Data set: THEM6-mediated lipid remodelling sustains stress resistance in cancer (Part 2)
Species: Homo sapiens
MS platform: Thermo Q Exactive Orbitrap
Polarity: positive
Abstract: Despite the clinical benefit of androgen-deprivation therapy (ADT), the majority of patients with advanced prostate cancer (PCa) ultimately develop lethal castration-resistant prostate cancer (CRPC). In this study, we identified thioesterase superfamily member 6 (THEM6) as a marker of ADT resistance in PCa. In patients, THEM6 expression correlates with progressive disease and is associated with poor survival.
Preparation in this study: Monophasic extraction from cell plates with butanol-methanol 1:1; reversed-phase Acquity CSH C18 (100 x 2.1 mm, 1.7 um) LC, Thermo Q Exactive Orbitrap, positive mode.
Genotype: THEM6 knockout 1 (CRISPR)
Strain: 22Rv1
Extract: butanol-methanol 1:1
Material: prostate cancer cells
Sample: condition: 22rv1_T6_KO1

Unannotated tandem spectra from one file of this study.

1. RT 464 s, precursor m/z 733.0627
{"mz_values": [86.0965,184.0734],
 "intensity_values": [2.1,100.0]}

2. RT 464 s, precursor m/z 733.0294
{"mz_values": [86.0965,184.0734,185.0769],
 "intensity_values": [2.2,100.0,5.1]}

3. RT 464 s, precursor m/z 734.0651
{"mz_values": [86.0965,184.0734,185.0770,186.0778],
 "intensity_values": [2.4,100.0,17.0,2.0]}

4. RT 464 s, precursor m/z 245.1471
{"mz_values": [74.9508,97.0317,150.2901,201.2482],
 "intensity_values": [75.9,98.6,100.0,88.4]}

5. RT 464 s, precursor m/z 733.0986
{"mz_values": [86.0964,184.0732,185.0767],
 "intensity_values": [2.2,100.0,4.9]}

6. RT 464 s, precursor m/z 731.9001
{"mz_values": [86.0965,184.0735],
 "intensity_values": [2.1,100.0]}

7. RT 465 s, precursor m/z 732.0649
{"mz_values": [86.0965,184.0735],
 "intensity_values": [2.0,100.0]}

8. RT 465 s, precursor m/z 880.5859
{"mz_values": [61.0622,80.0512,279.7238,603.5361],
 "intensity_values": [5.7,6.3,7.6,100.0]}

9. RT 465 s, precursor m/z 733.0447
{"mz_values": [86.0964,184.0734,185.0768],
 "intensity_values": [2.3,100.0,2.9]}

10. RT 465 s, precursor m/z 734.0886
{"mz_values": [86.0965,184.0735,185.0769,186.0779],
 "intensity_values": [2.0,100.0,17.6,2.9]}

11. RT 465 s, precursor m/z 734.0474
{"mz_values": [86.0965,184.0735,185.0770,186.0779],
 "intensity_values": [2.0,100.0,17.0,2.2]}

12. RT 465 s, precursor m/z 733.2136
{"mz_values": [86.0965,184.0735,185.0769],
 "intensity_values": [2.2,100.0,7.3]}

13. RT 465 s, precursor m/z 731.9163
{"mz_values": [184.0735],
 "intensity_values": [100.0]}

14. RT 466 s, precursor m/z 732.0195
{"mz_values": [184.0734],
 "intensity_values": [100.0]}

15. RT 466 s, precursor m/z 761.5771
{"mz_values": [71.0856,81.0700,83.0857,95.0856,97.1014,109.1013,111.1171,184.0734,185.0771,186.0778,237.2222,324.2539,577.5193,761.5760],
 "intensity_values": [2.4,3.2,2.9,2.8,3.2,3.0,2.2,79.4,27.6,21.9,3.2,2.3,100.0,2.8]}

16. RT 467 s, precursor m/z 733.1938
{"mz_values": [86.0965,184.0735,185.0770],
 "intensity_values": [2.2,100.0,6.6]}

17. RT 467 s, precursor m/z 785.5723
{"mz_values": [120.9665,184.0735,185.0772,186.0777,187.0813,207.9984,578.5184],
 "intensity_values": [3.2,100.0,31.5,18.8,2.2,43.7,6.3]}

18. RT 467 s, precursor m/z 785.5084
{"mz_values": [86.0965,184.0734,185.0770,186.0780,207.9981,578.5212],
 "intensity_values": [2.7,100.0,30.2,17.9,30.5,6.1]}

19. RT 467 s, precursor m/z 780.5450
{"mz_values": [60.0889,86.0965,114.0627,146.9819,184.0726,197.8701,575.5010,585.4156,597.4864,715.8601,721.4765,780.5533],
 "intensity_values": [2.7,27.3,3.4,86.6,4.4,3.4,21.3,4.1,100.0,4.3,39.5,41.0]}

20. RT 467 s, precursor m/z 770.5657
{"mz_values": [86.0964,162.9558,184.0734,195.0028,321.1662,711.4390],
 "intensity_values": [2.7,9.3,100.0,6.3,2.0,3.4]}

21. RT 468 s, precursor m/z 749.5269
{"mz_values": [57.0704,78.9638,83.0856,85.1011,88.0399,95.0857,144.1052,184.0736,239.2361,265.2517,347.3087,377.9301,427.4573,577.5201],
 "intensity_values": [2.8,2.6,2.9,2.8,2.4,6.0,2.4,10.3,4.4,10.2,3.1,2.6,2.4,100.0]}

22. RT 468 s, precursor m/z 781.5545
{"mz_values": [86.0965,146.9819,184.0735,598.4904,722.4818,781.5545],
 "intensity_values": [3.6,5.0,100.0,3.9,2.7,2.6]}

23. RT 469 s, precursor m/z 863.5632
{"mz_values": [81.0701,89.0961,95.0860,124.9846,184.0733,343.8755,603.5352,645.5155,654.9022],
 "intensity_values": [3.9,3.7,5.4,3.3,60.4,4.2,100.0,3.5,4.3]}

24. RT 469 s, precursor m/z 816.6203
{"mz_values": [184.0734,758.5684],
 "intensity_values": [100.0,11.6]}

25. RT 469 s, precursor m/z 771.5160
{"mz_values": [54.0605,58.9227,86.0968,115.9585,162.9553,184.0734,185.0771,195.0030,501.3505,577.5167,599.4971,657.2103,771.5056],
 "intensity_values": [2.4,2.1,2.6,2.4,4.0,60.4,5.0,100.0,2.8,10.6,3.1,2.8,4.5]}

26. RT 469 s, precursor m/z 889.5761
{"mz_values": [98.8672,101.0816,184.0734,355.8503,476.6773,504.2621,629.5491,758.5636],
 "intensity_values": [6.5,7.1,100.0,7.2,7.4,7.5,90.0,11.8]}

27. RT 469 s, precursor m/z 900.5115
{"mz_values": [86.0966,146.9818,282.9958,358.8520,440.1621,484.5931,597.4858,683.3752,721.4772,768.9844,780.5504],
 "intensity_values": [13.3,62.2,10.5,12.1,11.4,11.1,62.5,11.9,51.1,11.9,100.0]}

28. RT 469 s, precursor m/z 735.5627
{"mz_values": [86.0964,184.0735,185.0770,186.0779,187.0809,735.5632],
 "intensity_values": [2.4,100.0,36.9,25.3,3.3,4.4]}

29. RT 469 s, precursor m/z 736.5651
{"mz_values": [184.0733,185.0771,186.0779,187.0813,736.5626],
 "intensity_values": [100.0,43.7,46.8,9.1,7.2]}

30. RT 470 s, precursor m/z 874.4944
{"mz_values": [79.0170,86.0967,100.8825,104.0635,135.0246,146.9812,185.9220,397.4286,490.7199,571.4668,588.8708,589.9220,695.4578,754.5341],
 "intensity_values": [11.9,13.6,13.2,11.9,10.7,24.2,12.0,14.4,12.5,55.2,15.9,14.1,64.2,100.0]}

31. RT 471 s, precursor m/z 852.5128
{"mz_values": [88.1220,146.9822,341.8992,431.8828,510.4410,571.4686,578.0125,592.5380,695.4572,754.5302,817.9887,841.8480],
 "intensity_values": [14.2,24.6,17.1,15.9,16.2,62.9,17.6,30.1,59.3,100.0,17.3,17.6]}

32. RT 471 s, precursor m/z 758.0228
{"mz_values": [184.0734],
 "intensity_values": [100.0]}

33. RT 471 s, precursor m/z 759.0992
{"mz_values": [86.0965,184.0734,185.0769],
 "intensity_values": [2.0,100.0,4.5]}

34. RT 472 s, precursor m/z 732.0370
{"mz_values": [86.0965,184.0734],
 "intensity_values": [2.1,100.0]}

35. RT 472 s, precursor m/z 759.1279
{"mz_values": [86.0964,184.0734,185.0770],
 "intensity_values": [2.1,100.0,5.5]}

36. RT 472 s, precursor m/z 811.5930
{"mz_values": [86.0967,184.0735,185.0773,186.0778,187.0791,207.9983,341.3069,604.5379,627.5358],
 "intensity_values": [2.3,100.0,39.3,26.1,2.7,23.3,2.0,2.2,4.1]}

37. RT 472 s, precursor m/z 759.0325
{"mz_values": [86.0964,184.0733,185.0768],
 "intensity_values": [2.2,100.0,3.7]}

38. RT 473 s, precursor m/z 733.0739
{"mz_values": [86.0965,184.0735,185.0770],
 "intensity_values": [2.2,100.0,4.7]}

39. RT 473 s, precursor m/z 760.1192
{"mz_values": [86.0965,184.0735,185.0770,186.0780],
 "intensity_values": [2.1,100.0,16.0,2.2]}

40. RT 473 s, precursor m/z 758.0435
{"mz_values": [184.0735],
 "intensity_values": [100.0]}

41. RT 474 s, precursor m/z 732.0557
{"mz_values": [184.0735],
 "intensity_values": [100.0]}

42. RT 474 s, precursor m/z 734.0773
{"mz_values": [86.0965,184.0735,185.0769],
 "intensity_values": [2.3,100.0,16.8]}

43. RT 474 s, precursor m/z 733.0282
{"mz_values": [86.0965,184.0735,185.0770],
 "intensity_values": [2.4,100.0,3.8]}

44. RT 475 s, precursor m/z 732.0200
{"mz_values": [184.0735],
 "intensity_values": [100.0]}

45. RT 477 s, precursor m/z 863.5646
{"mz_values": [90.9367,184.0741,341.3049,603.5330],
 "intensity_values": [15.1,74.9,90.0,100.0]}

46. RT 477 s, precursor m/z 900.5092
{"mz_values": [86.0964,104.9986,146.9820,192.1284,194.7665,278.1504,324.9640,405.4296,597.4845,601.1703,721.4738,780.5533,848.4089],
 "intensity_values": [11.6,10.8,19.1,9.6,10.5,10.9,10.3,11.1,80.0,11.9,59.3,100.0,11.6]}

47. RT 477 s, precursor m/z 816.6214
{"mz_values": [184.0734,299.2000,490.5741,735.7461,751.7417,758.5708],
 "intensity_values": [100.0,2.1,2.0,2.2,2.3,6.5]}

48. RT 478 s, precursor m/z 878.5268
{"mz_values": [146.9820,377.3671,436.3970,597.4821,705.1986,721.4736,780.5479],
 "intensity_values": [25.5,14.1,14.1,63.7,14.3,62.5,100.0]}

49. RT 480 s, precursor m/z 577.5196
{"mz_values": [71.0859,517.8236,539.6899,577.5157],
 "intensity_values": [18.9,17.6,21.0,100.0]}

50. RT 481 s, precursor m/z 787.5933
{"mz_values": [184.0734,185.0772,186.0777,603.5364],
 "intensity_values": [100.0,34.0,25.5,18.7]}

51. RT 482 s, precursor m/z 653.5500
{"mz_values": [54.9903,57.0702,71.0854,81.0699,85.1012,91.0537,95.0857,653.5451],
 "intensity_values": [13.0,14.0,22.4,16.4,34.1,14.9,20.0,100.0]}

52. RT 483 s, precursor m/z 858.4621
{"mz_values": [284.0568,392.0531,760.4855,812.6369],
 "intensity_values": [4.4,3.9,100.0,4.7]}

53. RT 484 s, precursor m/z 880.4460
{"mz_values": [66.0547,129.9252,531.0107,560.1588,760.4882],
 "intensity_values": [5.2,6.6,5.4,5.7,100.0]}

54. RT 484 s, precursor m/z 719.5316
{"mz_values": [184.0736,185.0773,186.0779,576.5070,577.5098,578.5139],
 "intensity_values": [100.0,19.0,7.2,13.1,10.9,46.0]}

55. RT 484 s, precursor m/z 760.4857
{"mz_values": [86.0965,184.0735,185.0770,186.0779,760.4788],
 "intensity_values": [2.5,100.0,20.9,6.9,2.5]}

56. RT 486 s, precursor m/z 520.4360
{"mz_values": [57.0703,94.8874,164.1174,177.0548,195.0655,203.9447,233.1177,301.2268,326.6989,337.1282,419.1728,459.7978,479.9018,502.5025],
 "intensity_values": [7.0,4.5,3.8,100.0,7.6,3.7,8.7,3.5,3.7,3.9,3.9,4.1,3.7,5.1]}

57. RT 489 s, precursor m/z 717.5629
{"mz_values": [81.0699,86.0964,95.0855,184.0735,185.0770,575.5046,576.5074,717.5602],
 "intensity_values": [2.0,2.2,2.6,100.0,12.5,4.7,58.0,2.8]}

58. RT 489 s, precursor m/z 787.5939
{"mz_values": [101.0354,122.9368,127.9896,152.0031,164.0091,184.0734,185.0768,186.0780,230.1345,340.9664,523.8656,576.6548,603.5379,647.5036],
 "intensity_values": [2.1,2.2,2.1,2.1,2.5,100.0,37.6,19.1,2.4,2.4,2.3,2.4,4.9,4.5]}

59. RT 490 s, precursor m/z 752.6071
{"mz_values": [184.0735],
 "intensity_values": [100.0]}

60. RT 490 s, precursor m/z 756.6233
{"mz_values": [184.0734,185.0770,186.0777,187.0811,756.6198],
 "intensity_values": [100.0,25.4,22.2,2.0,2.9]}

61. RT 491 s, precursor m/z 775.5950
{"mz_values": [62.0136,86.0965,91.8999,138.8368,146.9818,184.0734,283.1223,447.1660,570.5452,591.5296,592.5292,716.5259,775.5957],
 "intensity_values": [5.2,36.9,6.4,5.9,93.8,37.1,6.4,7.9,32.2,8.3,100.0,56.0,41.8]}

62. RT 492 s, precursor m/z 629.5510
{"mz_values": [51.0310,57.0703,76.8834,81.0699,254.1767,308.3130,341.3048,353.4366,558.4943,629.5564],
 "intensity_values": [10.3,23.0,13.2,21.3,15.6,15.5,14.4,14.6,15.8,100.0]}

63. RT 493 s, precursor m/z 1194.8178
{"mz_values": [219.1741,259.1695,260.1725,415.1729,427.2619,563.2286,619.2872,675.3531,729.2861,731.4166,785.3515,787.4706,843.5341,899.6025],
 "intensity_values": [18.1,24.8,20.1,7.7,5.0,100.0,59.2,56.5,48.5,58.3,8.8,26.3,22.5,20.8]}

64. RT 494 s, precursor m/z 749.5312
{"mz_values": [86.0964,184.0734,185.0769,186.0777,187.0815,364.2617,385.2742,386.2774],
 "intensity_values": [3.0,100.0,36.6,25.6,2.4,2.8,8.9,8.4]}

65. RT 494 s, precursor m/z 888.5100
{"mz_values": [65.0424,111.0438,146.9500,146.9818,542.2246,585.4849,709.4704,768.5578],
 "intensity_values": [11.3,11.7,12.3,58.2,14.4,27.6,57.4,100.0]}

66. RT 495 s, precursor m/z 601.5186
{"mz_values": [89.0597,95.0856,133.0862,135.1171,386.8344,404.8444,601.5200],
 "intensity_values": [35.4,27.6,29.1,15.2,16.1,21.2,100.0]}

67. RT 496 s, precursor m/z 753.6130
{"mz_values": [86.0965,184.0735,753.6145],
 "intensity_values": [2.1,100.0,3.0]}

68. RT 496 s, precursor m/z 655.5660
{"mz_values": [57.0339,57.0702,69.0698,81.0698,85.1018,95.0854,119.0856,148.0915,241.7945,377.6904,384.6806,409.9367,655.5671],
 "intensity_values": [6.9,10.1,6.9,10.3,7.5,10.6,8.7,7.5,7.0,7.0,8.8,7.3,100.0]}

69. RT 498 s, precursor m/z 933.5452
{"mz_values": [254.0121,258.0194,286.9909,656.5719,933.5389],
 "intensity_values": [4.6,4.9,100.0,13.1,49.2]}

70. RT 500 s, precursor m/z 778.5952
{"mz_values": [184.0735,778.5958],
 "intensity_values": [100.0,5.8]}

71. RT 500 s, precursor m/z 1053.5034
{"mz_values": [146.9839,210.0034,235.9062,286.9908,933.5504],
 "intensity_values": [7.2,7.2,6.7,69.1,100.0]}

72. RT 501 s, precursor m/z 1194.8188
{"mz_values": [219.1752,544.9863,563.2268,619.2913,664.2472,675.3528,729.2911,731.4144,785.3471,787.4703,841.4232,843.5387,899.5985,963.2496],
 "intensity_values": [17.2,4.2,100.0,49.7,4.6,66.0,42.2,49.4,21.7,19.7,5.8,6.5,18.1,4.3]}

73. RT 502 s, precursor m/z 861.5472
{"mz_values": [87.9430,96.9096,118.1011,171.0732,283.0191,318.7210,449.1670,489.0155,532.1970,579.5353,601.5216,613.6889,689.6535,861.5461],
 "intensity_values": [2.8,3.2,2.5,2.8,100.0,3.0,3.1,2.8,2.5,13.7,2.9,2.9,3.1,5.7]}

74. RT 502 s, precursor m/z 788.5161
{"mz_values": [120.9664,164.0087,184.0736,502.8264,603.5328,625.5206,647.5024,788.5198],
 "intensity_values": [19.7,66.0,73.2,9.5,20.7,12.2,100.0,17.5]}

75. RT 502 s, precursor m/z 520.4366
{"mz_values": [57.0703,71.0857,85.1012,102.1284,149.0599,177.0548,184.0736,195.0654,205.1235,212.0643,213.0762,233.1172,280.2614,380.2825],
 "intensity_values": [5.0,3.0,3.5,3.8,3.3,100.0,30.0,5.0,2.6,2.3,4.0,10.3,2.6,2.3]}

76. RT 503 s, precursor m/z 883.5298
{"mz_values": [65.9646,80.0866,286.9906,462.7671,605.5507,606.5508,618.9464,883.5197],
 "intensity_values": [13.6,14.2,77.9,16.7,26.4,100.0,18.6,61.2]}

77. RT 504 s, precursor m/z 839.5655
{"mz_values": [60.2788,60.4554,73.7450,75.7116,87.4878,88.0526,147.7126,163.5008,579.5374],
 "intensity_values": [6.0,6.5,8.3,6.9,6.5,7.6,11.0,6.8,100.0]}

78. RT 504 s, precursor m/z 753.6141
{"mz_values": [86.0965,184.0735],
 "intensity_values": [2.7,100.0]}

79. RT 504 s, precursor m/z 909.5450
{"mz_values": [64.8874,84.8784,153.1109,178.8043,286.9904,322.3307,383.9142,594.3106,909.5453],
 "intensity_values": [2.4,3.0,2.9,3.0,100.0,2.9,3.1,2.9,63.2]}

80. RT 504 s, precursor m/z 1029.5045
{"mz_values": [167.1189,260.2563,266.1306,286.9902,392.1345,423.9008,503.6725,541.9570,684.1605,779.9401,909.5458,1029.4932],
 "intensity_values": [4.6,4.3,4.3,56.9,4.6,4.5,4.3,4.6,5.0,5.4,100.0,9.4]}

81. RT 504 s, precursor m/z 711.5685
{"mz_values": [52.9192,58.9978,61.9793,79.0167,154.2001,154.9694,342.7447,347.0377,463.9605,570.5479],
 "intensity_values": [2.2,2.1,2.9,2.4,2.4,2.4,2.7,2.8,2.7,100.0]}

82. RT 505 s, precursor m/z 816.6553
{"mz_values": [71.9210,88.1122,122.9543,293.2673,718.4758],
 "intensity_values": [3.2,100.0,3.0,3.2,29.1]}

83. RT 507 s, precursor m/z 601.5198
{"mz_values": [50.0089,89.0597,92.9057,126.0774,133.0861,169.9604,177.1110,261.7602,386.3294,401.8610,416.2583,601.5149],
 "intensity_values": [35.1,85.8,46.8,50.7,98.7,45.8,52.6,47.5,53.0,46.7,56.7,100.0]}

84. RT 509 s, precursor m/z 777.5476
{"mz_values": [59.9626,124.0252,184.0736,450.4822,473.3091,495.2936,761.4954,777.5504],
 "intensity_values": [4.7,4.9,30.8,5.9,5.3,11.8,5.0,100.0]}

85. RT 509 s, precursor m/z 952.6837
{"mz_values": [82.9452,88.1123,95.9643,425.2748,605.5501,658.4949],
 "intensity_values": [5.4,100.0,4.7,6.0,7.6,6.6]}

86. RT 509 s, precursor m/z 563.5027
{"mz_values": [57.0700,59.9906,71.0858,134.8474,237.1109,345.6942,563.4993],
 "intensity_values": [17.8,21.9,20.0,20.6,67.8,23.4,100.0]}

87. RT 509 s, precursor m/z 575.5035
{"mz_values": [81.0702,95.0857,109.1017,155.0775,447.8056,503.9299,511.0643,549.1249,575.4989],
 "intensity_values": [12.6,13.6,15.3,11.5,13.4,11.5,13.9,12.5,100.0]}

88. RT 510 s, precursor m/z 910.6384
{"mz_values": [95.0854,165.9622,241.7509,286.9902,287.9945,538.5450,605.5511],
 "intensity_values": [3.3,3.3,3.0,50.4,5.8,4.5,100.0]}

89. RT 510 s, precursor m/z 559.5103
{"mz_values": [52.9356,81.0700,83.0854,93.0702,95.0857,109.1017,135.1168,249.9574],
 "intensity_values": [49.9,91.0,56.2,48.0,100.0,97.3,62.7,47.3]}

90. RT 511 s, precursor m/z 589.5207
{"mz_values": [63.9929,78.9653,83.0857,117.8787,146.1393,277.9917,542.1778,579.8380,589.5194],
 "intensity_values": [24.2,25.8,30.0,32.2,28.1,26.2,33.9,29.6,100.0]}

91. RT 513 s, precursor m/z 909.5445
{"mz_values": [107.0330,157.0339,188.2219,239.7343,260.1771,286.9899,510.9209,638.4689,810.9565,893.6777,909.5450],
 "intensity_values": [8.6,9.6,9.1,10.5,9.3,96.7,9.6,12.2,11.2,10.1,100.0]}
